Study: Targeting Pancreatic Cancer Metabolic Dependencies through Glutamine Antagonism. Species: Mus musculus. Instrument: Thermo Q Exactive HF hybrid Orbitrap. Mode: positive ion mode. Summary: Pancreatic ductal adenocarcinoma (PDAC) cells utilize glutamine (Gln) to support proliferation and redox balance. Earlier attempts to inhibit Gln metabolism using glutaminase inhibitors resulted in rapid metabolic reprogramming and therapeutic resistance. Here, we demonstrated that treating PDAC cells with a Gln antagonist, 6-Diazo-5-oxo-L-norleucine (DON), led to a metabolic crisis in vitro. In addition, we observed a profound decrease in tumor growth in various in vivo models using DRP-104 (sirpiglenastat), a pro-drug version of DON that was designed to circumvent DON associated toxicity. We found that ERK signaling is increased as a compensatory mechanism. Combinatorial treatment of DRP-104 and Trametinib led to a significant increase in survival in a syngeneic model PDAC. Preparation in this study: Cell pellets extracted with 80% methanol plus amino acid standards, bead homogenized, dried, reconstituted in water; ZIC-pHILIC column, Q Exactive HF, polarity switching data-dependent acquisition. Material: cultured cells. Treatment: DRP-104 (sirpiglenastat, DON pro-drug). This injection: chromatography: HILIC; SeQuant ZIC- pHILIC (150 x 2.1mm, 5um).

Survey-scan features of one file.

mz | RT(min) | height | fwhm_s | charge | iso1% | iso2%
168.077 | 10.48 | 1.1e5 | 14 | - | - | -
69.034 | 10.48 | 9.3e4 | 11 | - | - | -
263.073 | 10.48 | 7.9e4 | 11 | - | - | -
121.873 | 10.48 | 6.9e4 | 5 | - | - | -
121.850 | 10.48 | 5.6e4 | 5 | - | - | -
211.365 | 10.48 | 5.3e4 | 17 | - | - | -
748.618 | 10.48 | 5.1e4 | 27 | - | - | -
77.999 | 10.48 | 4.4e4 | 7 | - | - | -
236.150 | 10.48 | 4.3e4 | 16 | - | - | -
294.032 | 10.48 | 3.7e4 | 11 | - | - | -
165.076 | 10.50 | 2.0e5 | 10 | - | - | -
83.050 | 10.50 | 1.4e5 | 14 | - | - | -
111.044 | 10.50 | 1.3e5 | 14 | - | - | -
85.029 | 10.50 | 6.8e4 | 14 | - | - | -
77.986 | 10.50 | 5.8e4 | 12 | - | - | -
200.113 | 10.50 | 3.8e4 | 7 | - | - | -
168.069 | 10.53 | 2.5e5 | 63 | - | - | -
212.150 | 10.53 | 2.3e5 | 11 | - | - | -
230.113 | 10.53 | 6.5e4 | 15 | - | - | -
78.008 | 10.53 | 6.4e4 | 9 | - | - | -
121.891 | 10.53 | 4.9e4 | 8 | - | - | -
303.090 | 10.53 | 4.4e4 | 10 | - | - | -
210.098 | 10.53 | 4.0e4 | 14 | - | - | -
286.063 | 10.53 | 3.9e4 | 10 | - | - | -
387.018 | 10.53 | 3.2e4 | 14 | - | - | -
304.086 | 10.55 | 1.9e5 | 7 | - | - | -
287.059 | 10.55 | 1.8e5 | 7 | - | - | -
88.076 | 10.55 | 8.8e4 | 13 | - | - | -
121.869 | 10.55 | 7.9e4 | 12 | - | - | -
251.039 | 10.55 | 6.4e4 | 7 | - | - | -
333.086 | 10.55 | 6.0e4 | 10 | - | - | -
82.946 | 10.55 | 6.0e4 | 18 | - | - | -
332.094 | 10.55 | 5.0e4 | 9 | - | - | -
212.042 | 10.55 | 4.6e4 | 11 | - | - | -
346.124 | 10.55 | 3.3e4 | 12 | - | - | -
274.091 | 10.57 | 2.5e5 | 12 | 1 | 12 | -
310.112 | 10.57 | 2.3e5 | 12 | 1 | 11 | -
80.948 | 10.57 | 1.8e5 | 16 | - | - | -
211.984 | 10.57 | 7.3e4 | 32 | - | - | -
223.081 | 10.57 | 5.4e4 | 14 | - | - | -
247.128 | 10.57 | 5.0e4 | 15 | - | - | -
152.057 | 10.57 | 4.6e4 | 33 | - | - | -
174.087 | 10.57 | 3.4e4 | 13 | - | - | -
212.040 | 10.60 | 2.3e5 | 12 | 1 | 9 | -
292.102 | 10.60 | 1.4e5 | 12 | - | - | -
193.082 | 10.60 | 6.5e4 | 15 | - | - | -
77.986 | 10.60 | 5.5e4 | 8 | - | - | -
193.134 | 10.63 | 4.4e4 | 7 | - | - | -
211.367 | 10.63 | 3.6e4 | 21 | - | - | -
212.826 | 10.63 | 3.5e4 | 21 | - | - | -
212.207 | 10.65 | 6.2e4 | 17 | - | - | -
332.146 | 10.65 | 5.6e4 | 14 | - | - | -
313.982 | 10.65 | 4.1e4 | 14 | - | - | -
215.102 | 10.65 | 4.0e4 | 25 | - | - | -
391.960 | 10.65 | 3.6e4 | 12 | - | - | -
212.152 | 10.67 | 2.3e5 | 25 | - | - | -
212.829 | 10.67 | 4.6e4 | 12 | - | - | -
228.232 | 10.67 | 4.2e4 | 83 | - | - | -
77.985 | 10.71 | 9.0e4 | 7 | - | - | -
86.097 | 10.73 | 2.3e5 | 11 | - | - | -
98.984 | 10.73 | 1.5e5 | 9 | - | - | -
301.074 | 10.73 | 5.7e4 | 10 | - | - | -
211.982 | 10.73 | 5.2e4 | 9 | - | - | -
347.953 | 10.73 | 3.9e4 | 11 | - | - | -
191.102 | 10.73 | 3.2e4 | 11 | - | - | -
122.081 | 10.76 | 2.5e5 | 14 | - | - | -
336.052 | 10.76 | 2.2e5 | 13 | - | - | -
342.043 | 10.76 | 1.6e5 | 12 | - | - | -
287.043 | 10.76 | 8.9e4 | 8 | - | - | -
258.047 | 10.76 | 7.3e4 | 8 | - | - | -
380.047 | 10.76 | 7.0e4 | 10 | - | - | -
552.058 | 10.76 | 7.0e4 | 6 | - | - | -
378.055 | 10.76 | 6.5e4 | 6 | - | - | -
721.052 | 10.76 | 6.4e4 | 10 | - | - | -
179.040 | 10.78 | 2.2e5 | 13 | - | - | -
499.055 | 10.78 | 1.7e5 | 12 | - | - | -
503.049 | 10.78 | 8.4e4 | 7 | - | - | -
395.047 | 10.78 | 8.0e4 | 10 | - | - | -
230.042 | 10.78 | 5.5e4 | 6 | - | - | -
113.071 | 10.78 | 4.7e4 | 130 | - | - | -
77.994 | 10.80 | 2.3e5 | 18 | - | - | -
391.052 | 10.80 | 2.0e5 | 10 | - | - | -
719.056 | 10.80 | 1.4e5 | 10 | - | - | -
285.046 | 10.80 | 1.4e5 | 10 | - | - | -
182.190 | 10.80 | 1.1e5 | 22 | - | - | -
450.046 | 10.80 | 9.6e4 | 10 | - | - | -
213.016 | 10.80 | 8.5e4 | 7 | - | - | -
120.081 | 10.80 | 6.2e4 | 6 | - | - | -
124.039 | 10.80 | 4.3e4 | 15 | - | - | -
448.049 | 10.83 | 2.5e5 | 10 | - | - | -
177.043 | 10.83 | 2.2e5 | 13 | - | - | -
497.058 | 10.83 | 1.7e5 | 12 | - | - | -
393.049 | 10.83 | 1.7e5 | 12 | - | - | -
501.053 | 10.83 | 1.5e5 | 10 | - | - | -
121.824 | 10.83 | 1.2e5 | 6 | - | - | -
283.049 | 10.83 | 9.4e4 | 12 | - | - | -
85.029 | 10.83 | 8.9e4 | 12 | - | - | -
181.037 | 10.83 | 8.0e4 | 10 | - | - | -
161.092 | 10.83 | 4.6e4 | 9 | - | - | -
258.039 | 10.85 | 2.5e5 | 5 | - | - | -
284.079 | 10.85 | 2.3e5 | 8 | - | - | -
180.086 | 10.85 | 1.1e5 | 9 | - | - | -
166.026 | 10.85 | 7.8e4 | 11 | - | - | -
70.066 | 10.85 | 7.1e4 | 9 | - | - | -
240.099 | 10.88 | 2.3e5 | 8 | - | - | -
198.097 | 10.88 | 2.2e5 | 11 | - | - | -
121.824 | 10.88 | 1.7e5 | 17 | - | - | -
121.912 | 10.88 | 1.6e5 | 19 | - | - | -
121.879 | 10.88 | 1.5e5 | 20 | - | - | -
439.063 | 10.88 | 1.5e5 | 11 | - | - | -
257.427 | 10.88 | 1.2e5 | 11 | - | - | -
78.013 | 10.88 | 1.1e5 | 22 | - | - | -
344.072 | 10.88 | 1.1e5 | 15 | - | - | -
78.000 | 10.88 | 9.9e4 | 19 | - | - | -
104.088 | 10.88 | 9.1e4 | 12 | - | - | -
121.899 | 10.88 | 8.7e4 | 14 | - | - | -
121.836 | 10.88 | 7.2e4 | 20 | - | - | -
224.104 | 10.88 | 6.7e4 | 11 | - | - | -
77.957 | 10.88 | 4.7e4 | 17 | - | - | -
78.019 | 10.91 | 2.4e5 | 12 | - | - | -
166.062 | 10.91 | 2.3e5 | 14 | - | - | -
71.074 | 10.91 | 2.1e5 | 12 | - | - | -
261.605 | 10.91 | 2.1e5 | 14 | - | - | -
121.887 | 10.91 | 2.1e5 | 9 | - | - | -
78.002 | 10.91 | 1.6e5 | 12 | - | - | -
121.875 | 10.91 | 1.6e5 | 14 | - | - | -
77.974 | 10.91 | 1.5e5 | 17 | - | - | -
405.208 | 10.91 | 1.5e5 | 16 | - | - | -
78.016 | 10.91 | 1.3e5 | 11 | - | - | -
78.020 | 10.91 | 1.3e5 | 12 | - | - | -
77.971 | 10.91 | 1.2e5 | 11 | - | - | -
487.307 | 10.91 | 1.2e5 | 9 | - | - | -
121.897 | 10.91 | 1.1e5 | 15 | - | - | -
93.728 | 10.91 | 1.1e5 | 14 | - | - | -
78.010 | 10.91 | 1.0e5 | 12 | - | - | -
414.063 | 10.91 | 9.4e4 | 11 | - | - | -
121.853 | 10.91 | 9.2e4 | 19 | - | - | -
77.988 | 10.91 | 8.7e4 | 20 | - | - | -
78.041 | 10.91 | 8.6e4 | 17 | - | - | -
77.969 | 10.91 | 8.6e4 | 14 | - | - | -
78.013 | 10.91 | 8.3e4 | 19 | - | - | -
78.008 | 10.93 | 2.5e5 | 12 | - | - | -
121.892 | 10.93 | 2.5e5 | 8 | - | - | -
121.849 | 10.93 | 2.5e5 | 8 | - | - | -
132.059 | 10.93 | 2.0e5 | 14 | - | - | -
121.914 | 10.93 | 1.8e5 | 15 | - | - | -
78.005 | 10.93 | 1.8e5 | 11 | - | - | -
78.010 | 10.93 | 1.7e5 | 12 | - | - | -
121.874 | 10.93 | 1.7e5 | 15 | - | - | -
121.841 | 10.93 | 1.6e5 | 12 | - | - | -
121.881 | 10.93 | 1.4e5 | 11 | - | - | -
363.083 | 10.93 | 1.4e5 | 18 | - | - | -
113.107 | 10.93 | 1.3e5 | 19 | - | - | -
121.895 | 10.93 | 1.3e5 | 19 | - | - | -
78.001 | 10.93 | 1.3e5 | 11 | - | - | -
487.657 | 10.93 | 1.2e5 | 16 | - | - | -
78.002 | 10.93 | 1.1e5 | 19 | - | - | -
93.730 | 10.93 | 1.1e5 | 16 | - | - | -
78.014 | 10.93 | 1.0e5 | 14 | - | - | -
72.056 | 10.93 | 1.0e5 | 17 | - | - | -
77.989 | 10.93 | 9.1e4 | 18 | - | - | -
121.901 | 10.93 | 9.1e4 | 18 | - | - | -
87.232 | 10.93 | 8.7e4 | 15 | - | - | -
78.011 | 10.93 | 8.4e4 | 22 | - | - | -
93.731 | 10.93 | 7.6e4 | 20 | - | - | -
115.070 | 10.93 | 6.2e4 | 18 | - | - | -
78.018 | 10.96 | 2.4e5 | 17 | - | - | -
121.877 | 10.96 | 1.9e5 | 8 | - | - | -
78.004 | 10.96 | 1.9e5 | 15 | - | - | -
77.982 | 10.96 | 1.8e5 | 10 | - | - | -
121.885 | 10.96 | 1.5e5 | 11 | - | - | -
77.998 | 10.96 | 1.4e5 | 12 | - | - | -
445.162 | 10.96 | 1.3e5 | 12 | - | - | -
258.043 | 10.96 | 1.2e5 | 11 | - | - | -
121.838 | 10.96 | 1.2e5 | 12 | - | - | -
77.981 | 10.96 | 1.1e5 | 16 | - | - | -
77.962 | 10.96 | 1.1e5 | 17 | - | - | -
216.657 | 10.96 | 1.1e5 | 16 | - | - | -
258.217 | 10.96 | 1.0e5 | 12 | - | - | -
163.133 | 10.96 | 9.9e4 | 38 | - | - | -
87.231 | 10.96 | 9.2e4 | 16 | - | - | -
115.050 | 10.96 | 8.9e4 | 20 | - | - | -
78.029 | 10.96 | 8.8e4 | 12 | - | - | -
120.042 | 10.96 | 8.8e4 | 12 | - | - | -
71.073 | 10.96 | 7.9e4 | 15 | - | - | -
77.950 | 10.96 | 7.6e4 | 19 | - | - | -
77.977 | 10.96 | 7.5e4 | 16 | - | - | -
748.615 | 10.96 | 7.4e4 | 23 | - | - | -
106.087 | 10.96 | 7.4e4 | 18 | - | - | -
111.055 | 10.96 | 6.7e4 | 14 | - | - | -
131.747 | 10.98 | 2.5e5 | 13 | - | - | -
132.408 | 10.98 | 2.5e5 | 9 | - | - | -
77.973 | 10.98 | 2.4e5 | 20 | - | - | -
263.145 | 10.98 | 2.3e5 | 8 | - | - | -
77.999 | 10.98 | 1.8e5 | 10 | - | - | -
385.153 | 10.98 | 1.6e5 | 9 | - | - | -
121.864 | 10.98 | 1.6e5 | 16 | - | - | -
421.131 | 10.98 | 1.4e5 | 7 | - | - | -
610.859 | 10.98 | 1.0e5 | 8 | - | - | -
121.909 | 10.98 | 1.0e5 | 11 | - | - | -
